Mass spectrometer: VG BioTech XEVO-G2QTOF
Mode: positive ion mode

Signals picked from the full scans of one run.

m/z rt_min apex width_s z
634.448 11.62 5.1e2 2 -
723.489 11.62 4.2e2 2 -
832.644 11.62 4.1e2 1 -
678.474 11.62 6.8e2 1 -
657.540 11.62 7.2e2 2 -
236.142 11.62 5.9e2 2 -
722.476 11.62 4.1e2 1 -
338.348 11.62 3.5e2 1 -
419.372 11.62 5.0e2 2 -
854.567 11.62 4.1e2 1 -
640.543 11.62 3.9e2 1 -
897.606 11.62 3.7e2 2 -
245.120 11.62 3.3e2 1 -
464.429 11.63 4.7e2 1 1
242.287 11.63 3.7e2 1 -
545.398 11.63 3.7e2 1 -
525.461 11.63 3.1e2 3 -
281.295 11.63 4.9e2 2 -
684.556 11.63 4.3e2 1 -
832.634 11.63 4.3e2 1 -
207.159 11.63 5.0e2 2 -
569.474 11.63 3.1e2 1 1
897.594 11.63 3.4e2 1 1
509.455 11.63 3.1e2 1 -
552.476 11.63 4.7e2 3 -
766.501 11.64 3.8e2 1 -
766.519 11.64 7.4e2 2 -
678.463 11.64 7.4e2 2 -
354.403 11.64 5.7e2 1 -
480.421 11.64 4.3e2 0 -
234.965 11.64 4.2e2 2 -
657.543 11.64 4.2e2 1 -
480.437 11.64 3.6e2 2 -
79.021 11.64 7.1e2 6 -
236.962 11.64 5.4e2 6 -
501.350 11.64 6.8e2 1 -
569.486 11.64 4.3e2 1 -
354.417 11.65 4.4e2 2 -
810.539 11.65 4.1e2 3 -
767.523 11.65 3.2e2 2 -
508.441 11.65 3.0e2 1 -
766.493 11.65 3.2e2 1 -
457.331 11.65 3.8e2 3 -
254.154 11.65 6.2e2 2 -
634.443 11.65 5.3e2 1 -
832.634 11.66 4.4e2 1 -
242.285 11.66 3.7e2 1 -
338.349 11.66 3.6e2 1 -
596.515 11.66 5.0e2 1 -
480.428 11.66 3.9e2 1 -
657.533 11.66 3.4e2 1 -
568.491 11.66 4.2e2 1 -
853.591 11.66 3.6e2 1 -
634.435 11.67 3.1e2 1 -
722.489 11.67 5.3e2 1 -
721.503 11.67 6.8e2 1 -
289.142 11.67 3.5e2 2 -
338.336 11.68 5.5e2 2 -
354.405 11.68 5.3e2 1 -
419.325 11.68 4.1e2 1 -
545.376 11.68 3.8e2 1 -
612.517 11.68 3.6e2 1 -
853.549 11.68 3.3e2 1 -
656.528 11.68 7.2e2 4 -
171.151 11.68 7.0e2 2 -
596.509 11.68 3.4e2 1 -
338.345 11.68 3.7e2 1 -
245.114 11.68 4.5e2 1 -
663.459 11.68 3.6e2 1 -
508.451 11.69 3.6e2 1 -
354.412 11.69 7.4e2 3 1
853.561 11.69 4.7e2 1 1
744.581 11.69 6.6e2 3 -
678.455 11.69 3.5e2 1 -
524.452 11.69 4.7e2 1 -
245.117 11.69 3.8e2 1 -
810.536 11.69 3.6e2 1 -
338.346 11.70 5.0e2 1 -
810.547 11.70 4.2e2 1 -
700.542 11.70 4.7e2 1 -
656.545 11.70 4.1e2 1 -
236.145 11.71 7.6e2 2 -
657.534 11.71 3.3e2 2 -
281.249 11.71 3.2e2 1 -
589.420 11.71 3.1e2 1 -
677.463 11.71 6.0e2 3 -
589.404 11.71 4.4e2 1 -
552.484 11.71 3.6e2 1 -
293.207 11.71 3.6e2 3 -
677.450 11.72 4.7e2 1 -
391.278 11.72 4.2e2 1 -
568.486 11.72 3.4e2 1 -
391.287 11.72 4.2e2 3 -
124.087 11.72 6.1e2 2 -
236.142 11.72 5.4e2 2 -
234.964 11.72 5.4e2 2 -
420.322 11.72 4.1e2 3 -
251.189 11.72 3.7e2 1 -
633.429 11.73 5.5e2 0 -
765.502 11.73 5.3e2 1 -
235.181 11.73 3.4e2 2 -
245.113 11.73 5.2e2 1 -
338.341 11.73 4.8e2 2 -
744.594 11.73 3.1e2 1 -
182.189 11.74 3.8e2 1 -
142.097 11.74 3.4e2 4 -
809.526 11.74 3.3e2 2 -
633.436 11.74 6.3e2 1 -
236.962 11.74 4.6e2 1 -
700.566 11.74 3.2e2 1 -
234.965 11.74 4.9e2 2 -
236.145 11.75 6.5e2 1 -
765.531 11.75 3.5e2 1 -
349.180 11.75 3.4e2 1 -
589.405 11.75 3.2e2 1 -
149.022 11.75 4.3e2 1 -
853.569 11.75 3.5e2 2 -
245.116 11.76 4.7e2 7 -
809.542 11.76 3.8e2 2 -
146.978 11.76 3.9e2 1 -
420.330 11.76 3.2e2 1 -
207.159 11.76 5.1e2 5 -
677.444 11.76 3.1e2 2 -
721.496 11.76 4.0e2 3 -
242.284 11.76 4.7e2 1 -
501.355 11.77 3.2e2 1 -
130.161 11.77 4.5e2 1 -
744.585 11.77 3.8e2 1 -
171.150 11.78 7.7e2 8 -
251.186 11.78 4.2e2 2 -
289.140 11.78 3.6e2 2 -
354.408 11.78 6.3e2 5 -
420.319 11.78 3.2e2 1 -
171.148 11.79 6.9e2 8 1
765.519 11.79 3.6e2 1 -
251.182 11.79 3.7e2 1 -
637.406 11.79 3.2e2 4 -
236.963 11.79 5.3e2 4 -
236.144 11.80 6.7e2 3 -
254.156 11.80 3.9e2 1 -
765.504 11.80 3.5e2 1 -
79.022 11.81 4.6e2 7 -
338.343 11.82 3.9e2 2 -
419.313 11.82 6.7e2 1 -
289.146 11.83 3.7e2 2 -
354.413 11.83 6.4e2 1 -
236.141 11.83 4.8e2 1 -
251.186 11.84 4.9e2 1 -
354.405 11.84 4.3e2 1 -
236.144 11.84 6.5e2 1 -
289.141 11.84 4.1e2 1 -
433.336 11.85 3.5e2 1 -
354.412 11.85 6.4e2 1 -
149.023 11.85 3.6e2 3 -
242.289 11.85 3.2e2 2 -
355.412 11.86 3.1e2 1 -
354.407 11.86 5.3e2 1 -
245.115 11.87 5.9e2 5 -
289.139 11.87 3.5e2 2 -
433.327 11.87 3.3e2 3 -
236.966 11.87 6.3e2 1 -
279.093 11.87 3.6e2 1 -
234.963 11.87 5.6e2 8 -
207.154 11.87 3.5e2 0 -
130.157 11.89 6.0e2 2 -
182.190 11.89 3.5e2 1 -
354.411 11.90 6.1e2 2 1
242.285 11.90 3.2e2 1 -
189.961 11.90 3.4e2 1 -
321.315 11.90 4.9e2 0 -
391.286 11.90 3.1e2 3 -
321.309 11.91 3.9e2 1 -
234.961 11.91 4.8e2 1 -
124.089 11.91 3.6e2 1 -
251.188 11.92 3.9e2 2 -
234.966 11.92 4.5e2 2 -
182.187 11.92 3.2e2 2 -
321.313 11.92 3.1e2 1 -
340.353 11.93 3.5e2 1 -
289.145 11.94 5.0e2 2 -
234.962 11.94 5.5e2 3 -
236.144 11.94 7.1e2 6 -
254.160 11.94 3.4e2 3 -
245.114 11.94 4.4e2 6 -
130.155 11.94 3.9e2 2 -
837.563 11.97 6.5e2 1 -
79.021 11.97 5.3e2 5 -
102.074 11.97 3.1e2 2 -
793.528 11.98 5.4e2 1 -
750.526 11.98 3.3e2 1 -
146.978 11.98 5.7e2 4 -
816.632 11.98 5.1e2 1 -
728.569 11.98 3.8e2 1 -
837.591 11.98 4.8e2 1 -
339.345 11.98 3.1e2 2 -
171.143 11.99 3.8e2 1 -
881.582 11.99 3.8e2 0 1
289.141 11.99 3.5e2 3 -
837.571 11.99 8.1e2 1 -
661.471 11.99 4.9e2 1 -
